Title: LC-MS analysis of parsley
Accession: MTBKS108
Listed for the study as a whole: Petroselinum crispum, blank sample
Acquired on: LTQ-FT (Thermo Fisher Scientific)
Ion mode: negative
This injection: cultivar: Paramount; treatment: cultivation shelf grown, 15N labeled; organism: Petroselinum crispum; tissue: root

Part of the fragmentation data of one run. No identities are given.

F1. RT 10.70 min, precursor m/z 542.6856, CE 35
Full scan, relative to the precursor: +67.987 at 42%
232.970 9; 406.916 100

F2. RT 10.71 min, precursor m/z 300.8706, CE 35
254.846 100

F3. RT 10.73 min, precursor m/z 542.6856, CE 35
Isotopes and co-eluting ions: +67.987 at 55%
232.979 12; 406.859 100; 444.838 2

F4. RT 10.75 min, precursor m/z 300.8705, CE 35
254.923 100

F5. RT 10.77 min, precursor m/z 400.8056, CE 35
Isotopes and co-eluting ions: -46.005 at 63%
172.157 7; 228.282 8; 243.899 13; 248.191 12; 260.944 22; 262.916 100; 265.057 9; 268.066 9; 310.845 33; 315.053 26; 316.970 16; 338.009 13; 354.285 16; 355.275 4

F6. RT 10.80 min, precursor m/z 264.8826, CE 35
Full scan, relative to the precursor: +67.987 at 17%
96.837 2; 180.921 100; 218.958 42

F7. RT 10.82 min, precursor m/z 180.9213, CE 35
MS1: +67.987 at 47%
84.103 4; 88.969 27; 100.950 71; 118.920 40; 136.973 4; 142.996 6; 153.062 11; 160.988 5; 163.101 100

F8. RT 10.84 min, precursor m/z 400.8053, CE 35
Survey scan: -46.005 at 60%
170.955 24; 172.012 27; 242.954 6; 262.992 100; 264.140 6; 264.975 53; 316.773 8; 321.220 22

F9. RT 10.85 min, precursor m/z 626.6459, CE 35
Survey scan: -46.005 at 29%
276.919 4; 450.821 52; 451.684 3; 452.770 100; 453.850 5; 466.771 3; 468.785 8

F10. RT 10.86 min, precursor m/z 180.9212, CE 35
96.857 100

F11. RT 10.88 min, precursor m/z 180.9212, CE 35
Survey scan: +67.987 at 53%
96.874 100

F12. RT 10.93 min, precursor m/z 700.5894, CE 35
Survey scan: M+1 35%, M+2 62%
428.933 3; 564.841 100; 658.660 2

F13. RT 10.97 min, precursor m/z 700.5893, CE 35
564.844 100; 658.825 3

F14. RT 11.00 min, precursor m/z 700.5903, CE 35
428.818 5; 466.552 7; 526.831 8; 564.718 100; 588.759 2; 616.960 5

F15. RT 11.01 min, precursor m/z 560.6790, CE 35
386.918 3; 393.016 2; 476.777 100

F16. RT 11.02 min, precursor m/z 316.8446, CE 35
232.914 18; 270.887 100

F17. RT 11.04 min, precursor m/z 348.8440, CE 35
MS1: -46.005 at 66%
113.007 3; 213.050 5; 219.099 6; 229.079 8; 239.161 10; 255.115 6; 262.910 9; 264.817 100; 331.261 5

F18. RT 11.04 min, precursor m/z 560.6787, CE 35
386.905 2; 392.724 4; 476.777 100

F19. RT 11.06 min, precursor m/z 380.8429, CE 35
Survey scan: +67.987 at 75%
128.922 13; 212.867 7; 227.117 3; 244.933 4; 263.093 2; 271.109 73; 294.956 12; 296.270 25; 296.920 100; 317.150 3

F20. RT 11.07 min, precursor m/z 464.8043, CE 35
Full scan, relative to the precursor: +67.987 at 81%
296.744 25; 378.901 15; 381.189 100; 396.836 3

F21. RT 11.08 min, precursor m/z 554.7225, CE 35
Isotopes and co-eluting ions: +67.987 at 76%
271.280 4; 381.181 26; 445.083 9; 470.672 100; 527.084 2

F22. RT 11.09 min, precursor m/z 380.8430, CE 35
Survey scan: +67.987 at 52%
129.042 10; 212.860 3; 271.061 42; 296.196 2; 296.895 100; 353.236 4

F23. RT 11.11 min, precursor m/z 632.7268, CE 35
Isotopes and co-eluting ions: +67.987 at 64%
296.710 9; 380.743 39; 453.254 3; 464.719 95; 470.957 3; 480.889 3; 496.496 3; 546.073 5; 546.896 5; 548.427 100; 549.182 60; 556.865 4; 602.220 3; 615.015 6

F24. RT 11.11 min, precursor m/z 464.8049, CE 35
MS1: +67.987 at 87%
380.188 9; 380.876 100

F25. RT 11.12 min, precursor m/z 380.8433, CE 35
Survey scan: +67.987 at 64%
129.001 7; 212.750 6; 270.133 2; 271.120 28; 296.769 100

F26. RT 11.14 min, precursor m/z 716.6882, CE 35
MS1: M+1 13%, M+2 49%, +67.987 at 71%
296.835 6; 490.694 4; 522.996 7; 548.531 96; 549.186 4; 550.638 6; 580.608 7; 632.395 100; 633.006 28; 670.981 10; 700.310 3

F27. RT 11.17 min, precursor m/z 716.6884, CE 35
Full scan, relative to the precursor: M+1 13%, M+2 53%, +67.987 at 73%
548.429 75; 549.105 3; 550.739 9; 572.848 2; 610.323 2; 632.507 100; 670.583 2

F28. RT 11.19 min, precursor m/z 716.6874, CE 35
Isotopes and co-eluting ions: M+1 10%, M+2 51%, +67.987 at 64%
380.672 8; 464.482 34; 546.793 5; 548.639 100; 550.454 12; 560.962 5; 580.828 5; 600.952 5; 630.568 5; 632.496 92; 633.097 17; 671.072 3

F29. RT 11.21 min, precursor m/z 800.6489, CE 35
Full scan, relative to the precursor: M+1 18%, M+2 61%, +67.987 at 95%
296.856 9; 380.705 27; 464.451 30; 548.135 29; 548.739 29; 554.938 17; 631.921 9; 632.531 83; 634.636 7; 680.914 8; 715.695 8; 716.540 100; 754.199 7; 782.858 18

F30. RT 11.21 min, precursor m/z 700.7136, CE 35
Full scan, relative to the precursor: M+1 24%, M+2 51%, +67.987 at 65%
380.747 5; 448.487 26; 531.740 5; 532.645 84; 544.722 3; 548.289 6; 615.078 9; 616.579 100; 654.765 8

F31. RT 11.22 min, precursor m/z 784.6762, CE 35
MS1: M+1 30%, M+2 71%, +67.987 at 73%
364.338 2; 437.200 3; 532.557 35; 539.081 17; 615.857 10; 616.620 71; 647.380 4; 652.591 5; 700.439 100; 701.094 2; 716.231 3; 730.811 6; 738.789 4

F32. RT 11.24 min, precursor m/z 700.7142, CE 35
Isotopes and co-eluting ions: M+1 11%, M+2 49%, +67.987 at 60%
296.786 2; 364.807 14; 380.720 6; 530.422 3; 532.156 17; 532.805 66; 614.805 6; 616.040 21; 616.742 100; 654.699 11; 682.687 9; 700.720 6

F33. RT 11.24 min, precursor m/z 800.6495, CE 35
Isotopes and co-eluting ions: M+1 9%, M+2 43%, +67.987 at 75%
548.506 38; 549.124 6; 555.021 17; 632.444 100; 633.237 6; 638.495 11; 643.232 5; 713.554 7; 714.569 10; 715.895 25; 716.616 85; 734.849 7; 754.648 17; 782.613 7

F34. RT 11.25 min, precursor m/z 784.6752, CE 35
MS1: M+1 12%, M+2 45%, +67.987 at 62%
448.307 8; 532.481 12; 538.851 4; 556.915 6; 616.010 21; 616.643 50; 647.171 7; 648.011 11; 649.127 12; 686.398 4; 700.635 100; 738.596 4; 766.192 11; 767.034 8

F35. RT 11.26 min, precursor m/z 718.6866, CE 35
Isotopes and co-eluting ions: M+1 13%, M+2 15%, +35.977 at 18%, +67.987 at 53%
466.564 5; 548.593 4; 550.545 27; 552.586 9; 632.994 2; 634.648 100; 700.762 4

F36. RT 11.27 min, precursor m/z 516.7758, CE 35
156.812 3; 293.143 29; 337.167 13; 348.702 18; 381.260 5; 410.996 4; 430.837 35; 432.929 100; 448.936 3; 454.836 4; 456.978 5; 461.128 2; 471.103 8; 499.036 45

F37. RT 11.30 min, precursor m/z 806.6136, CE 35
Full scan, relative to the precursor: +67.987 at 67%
544.068 2; 636.530 3; 638.494 32; 645.120 4; 674.670 3; 678.558 3; 720.523 19; 721.901 12; 722.650 100; 734.891 2; 738.379 3; 760.815 18; 770.870 6; 788.789 25

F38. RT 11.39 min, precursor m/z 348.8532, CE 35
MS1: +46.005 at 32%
264.831 9; 302.883 100; 330.881 23

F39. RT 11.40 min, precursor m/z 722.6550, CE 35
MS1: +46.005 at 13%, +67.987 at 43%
470.758 6; 521.038 6; 544.987 4; 552.648 13; 554.728 16; 592.452 12; 636.731 5; 638.176 30; 638.825 79; 646.630 4; 660.731 5; 668.685 11; 676.520 100; 704.733 32

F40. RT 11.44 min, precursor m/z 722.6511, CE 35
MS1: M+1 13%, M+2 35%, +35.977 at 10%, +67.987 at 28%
384.919 9; 511.772 19; 535.481 19; 552.924 12; 592.696 15; 630.912 9; 636.717 33; 638.843 100; 648.700 32; 658.672 35; 676.623 49; 687.391 13; 704.439 83; 705.061 54

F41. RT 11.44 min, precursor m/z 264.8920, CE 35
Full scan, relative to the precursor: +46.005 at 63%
128.889 8; 180.919 100

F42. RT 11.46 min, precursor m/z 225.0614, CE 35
104.972 2; 140.979 3; 179.018 100; 206.957 3

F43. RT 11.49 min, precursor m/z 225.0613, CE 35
88.867 2; 178.984 100

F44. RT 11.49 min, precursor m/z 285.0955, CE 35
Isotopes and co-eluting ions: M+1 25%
105.053 100; 150.904 2; 157.097 3; 165.060 7; 194.976 7; 199.154 5; 203.207 6; 225.062 17; 238.889 8; 256.858 5; 266.897 83

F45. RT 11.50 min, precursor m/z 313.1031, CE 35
96.912 7; 115.104 5; 133.001 92; 141.117 5; 152.962 7; 167.012 7; 176.996 31; 193.226 8; 214.925 43; 229.018 35; 266.820 14; 268.965 4; 277.043 10; 294.973 100

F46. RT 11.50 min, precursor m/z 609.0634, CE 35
272.957 14; 283.068 32; 300.956 5; 307.100 6; 325.164 14; 345.039 3; 363.165 17; 386.061 18; 387.142 100; 404.070 11; 405.070 53; 510.487 3; 511.309 5; 590.888 4

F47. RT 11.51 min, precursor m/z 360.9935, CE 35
180.873 20; 188.959 12; 215.134 2; 217.070 3; 225.004 27; 277.021 96; 298.882 3; 315.085 8; 342.909 100

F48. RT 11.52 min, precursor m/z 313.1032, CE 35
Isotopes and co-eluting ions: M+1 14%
114.870 16; 132.933 100; 141.050 3; 177.041 8; 185.107 2; 215.085 11; 229.151 4; 245.259 5; 267.147 3; 285.112 4; 294.990 22

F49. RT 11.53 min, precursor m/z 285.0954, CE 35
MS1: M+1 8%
104.978 89; 112.914 5; 157.040 2; 164.885 7; 168.806 3; 195.075 3; 201.130 4; 211.032 6; 224.970 9; 239.040 12; 240.920 4; 267.005 100; 270.313 2

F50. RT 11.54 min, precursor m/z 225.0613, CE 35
178.995 100

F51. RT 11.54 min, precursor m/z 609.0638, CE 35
273.046 15; 283.209 29; 301.072 7; 307.038 5; 324.332 3; 325.180 16; 345.110 3; 363.187 21; 386.197 17; 387.043 100; 404.206 8; 405.071 63; 510.431 2; 511.233 9

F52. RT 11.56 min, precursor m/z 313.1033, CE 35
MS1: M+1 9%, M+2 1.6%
115.007 20; 133.100 90; 157.024 4; 177.104 37; 184.028 7; 197.064 9; 206.911 5; 215.025 100; 223.113 9; 239.069 10; 241.097 6; 252.956 26; 269.206 9; 294.982 60

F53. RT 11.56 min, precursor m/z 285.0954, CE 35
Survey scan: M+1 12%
104.999 5; 147.176 6; 149.077 3; 154.891 4; 166.825 2; 168.872 7; 195.194 4; 211.114 4; 223.129 2; 225.011 15; 267.041 100

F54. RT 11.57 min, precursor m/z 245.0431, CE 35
152.917 100; 170.941 7

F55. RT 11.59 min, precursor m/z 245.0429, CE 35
96.945 2; 152.956 100; 171.013 9

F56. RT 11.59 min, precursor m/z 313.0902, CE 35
96.965 3; 133.050 58; 138.877 4; 177.044 3; 185.180 5; 215.124 100; 224.931 2; 228.958 7; 241.016 7; 245.033 5; 252.979 7; 267.068 7; 276.793 13; 295.043 23

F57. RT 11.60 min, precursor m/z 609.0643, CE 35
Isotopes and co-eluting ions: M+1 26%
272.976 16; 282.003 3; 283.096 33; 301.092 7; 307.089 10; 325.130 19; 345.032 3; 362.421 2; 363.112 25; 386.370 22; 387.143 100; 404.049 5; 405.056 70; 511.074 10

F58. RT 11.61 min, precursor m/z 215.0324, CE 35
78.916 10; 140.934 78; 147.044 2; 152.984 100; 171.024 4

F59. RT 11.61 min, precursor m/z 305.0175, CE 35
114.995 4; 132.947 100; 287.242 2

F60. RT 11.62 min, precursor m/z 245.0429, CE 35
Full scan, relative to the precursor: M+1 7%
96.936 3; 152.925 100; 171.030 8

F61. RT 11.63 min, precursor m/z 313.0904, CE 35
96.908 6; 100.084 5; 115.048 4; 132.960 54; 178.800 5; 184.984 18; 215.132 100; 222.883 6; 225.218 9; 229.217 8; 240.895 8; 267.122 14; 294.766 8; 295.369 6

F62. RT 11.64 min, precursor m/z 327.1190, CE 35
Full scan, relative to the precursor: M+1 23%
96.983 9; 114.875 6; 132.964 82; 147.011 34; 211.108 10; 215.248 11; 229.083 64; 237.144 20; 238.998 6; 265.093 25; 266.896 19; 283.003 7; 309.001 100; 310.063 9

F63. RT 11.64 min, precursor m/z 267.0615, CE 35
86.969 3; 96.964 20; 133.024 100; 145.170 8; 146.968 52; 177.160 5; 189.176 5; 193.203 8; 221.175 8; 223.096 9; 225.150 6; 237.153 22; 247.066 17; 249.146 58

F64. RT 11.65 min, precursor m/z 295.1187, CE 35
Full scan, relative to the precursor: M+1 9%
110.935 2; 114.931 3; 128.928 2; 143.010 3; 147.056 100; 156.982 2; 165.019 3; 177.220 4; 187.152 7; 205.116 22; 215.093 6; 221.190 4; 248.914 3; 277.171 27

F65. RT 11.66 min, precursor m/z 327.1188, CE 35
129.081 21; 133.017 28; 147.044 77; 191.078 40; 214.960 27; 229.039 100; 237.081 49; 239.161 14; 247.043 24; 265.205 20; 266.853 95; 282.985 22; 291.146 24; 308.830 73

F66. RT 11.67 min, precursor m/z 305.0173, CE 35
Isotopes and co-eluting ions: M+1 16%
115.023 3; 132.959 100; 287.218 6

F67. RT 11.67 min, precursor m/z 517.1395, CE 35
153.038 2; 174.902 100; 245.137 8; 293.175 4; 337.211 10; 380.849 6; 383.041 6; 419.107 2; 457.392 9; 498.976 9

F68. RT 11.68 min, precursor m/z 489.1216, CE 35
147.010 86; 224.968 4; 245.053 7; 301.207 5; 303.225 17; 314.960 8; 332.996 8; 335.185 6; 341.178 100; 355.238 94; 390.913 8; 439.333 5; 453.416 4; 471.030 15

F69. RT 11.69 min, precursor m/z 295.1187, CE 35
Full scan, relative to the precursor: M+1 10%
146.972 100

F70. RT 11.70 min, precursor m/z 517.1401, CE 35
156.944 2; 174.976 100; 245.159 10; 293.273 6; 319.357 2; 337.196 5; 381.168 5; 457.348 8; 499.062 4

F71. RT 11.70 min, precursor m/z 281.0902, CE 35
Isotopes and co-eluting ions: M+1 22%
96.981 69; 133.048 5; 179.085 7; 219.007 5; 243.153 100; 260.927 5; 263.069 95

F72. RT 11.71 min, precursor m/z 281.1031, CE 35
96.954 57; 147.194 45; 152.906 3; 168.882 10; 200.875 15; 208.232 15; 234.953 17; 237.003 5; 242.996 95; 261.221 11; 262.825 100

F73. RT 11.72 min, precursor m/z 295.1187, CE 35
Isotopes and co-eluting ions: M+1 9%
128.963 3; 146.976 100

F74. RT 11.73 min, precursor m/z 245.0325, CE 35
147.076 9; 153.009 100; 170.988 8; 227.084 5

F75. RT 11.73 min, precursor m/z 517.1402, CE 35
156.847 2; 174.953 100; 245.151 4; 337.197 2; 381.132 2; 457.152 11; 498.914 3

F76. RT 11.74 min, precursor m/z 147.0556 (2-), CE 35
110.998 5; 128.988 100

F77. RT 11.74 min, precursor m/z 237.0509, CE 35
88.947 66; 134.749 11; 218.994 100

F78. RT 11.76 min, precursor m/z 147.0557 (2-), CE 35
111.000 7; 128.939 100

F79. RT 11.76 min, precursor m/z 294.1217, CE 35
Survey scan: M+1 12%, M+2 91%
145.980 100; 146.967 65; 233.982 3; 249.831 3; 275.989 13; 277.026 8

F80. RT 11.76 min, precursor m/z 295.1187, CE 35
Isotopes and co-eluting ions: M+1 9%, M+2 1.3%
133.099 3; 146.021 2; 146.969 88; 148.090 100; 183.959 3; 250.148 2

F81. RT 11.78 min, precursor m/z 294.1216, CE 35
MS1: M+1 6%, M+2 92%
147.112 70; 256.049 100

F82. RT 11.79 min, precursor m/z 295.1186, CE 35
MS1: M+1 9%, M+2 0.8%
128.825 5; 147.118 100; 148.030 100; 162.080 7; 268.066 4; 277.950 2

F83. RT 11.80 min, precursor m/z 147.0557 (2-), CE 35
111.023 5; 128.947 100

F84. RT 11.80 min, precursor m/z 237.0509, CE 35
88.883 100; 180.824 40; 219.171 66

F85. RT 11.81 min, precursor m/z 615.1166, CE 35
355.297 28; 517.310 100; 596.864 41

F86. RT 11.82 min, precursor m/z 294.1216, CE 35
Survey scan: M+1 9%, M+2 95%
114.184 100; 208.157 80

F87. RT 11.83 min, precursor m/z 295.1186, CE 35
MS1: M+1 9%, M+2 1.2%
128.951 4; 146.962 87; 147.985 100; 164.023 3; 183.109 3; 185.154 3; 233.946 2; 278.137 10

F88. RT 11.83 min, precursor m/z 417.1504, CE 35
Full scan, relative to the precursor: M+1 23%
131.093 7; 149.032 5; 179.227 3; 208.957 4; 233.004 3; 245.029 4; 250.910 13; 269.127 100; 357.144 3; 367.101 2; 399.052 4

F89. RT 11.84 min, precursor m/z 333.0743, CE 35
128.952 10; 146.991 100; 153.033 5; 241.045 5; 315.149 2

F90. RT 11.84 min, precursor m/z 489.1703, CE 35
146.034 8; 147.069 81; 179.118 3; 341.152 100

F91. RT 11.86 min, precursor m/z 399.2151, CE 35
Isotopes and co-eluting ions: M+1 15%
129.059 10; 146.999 100
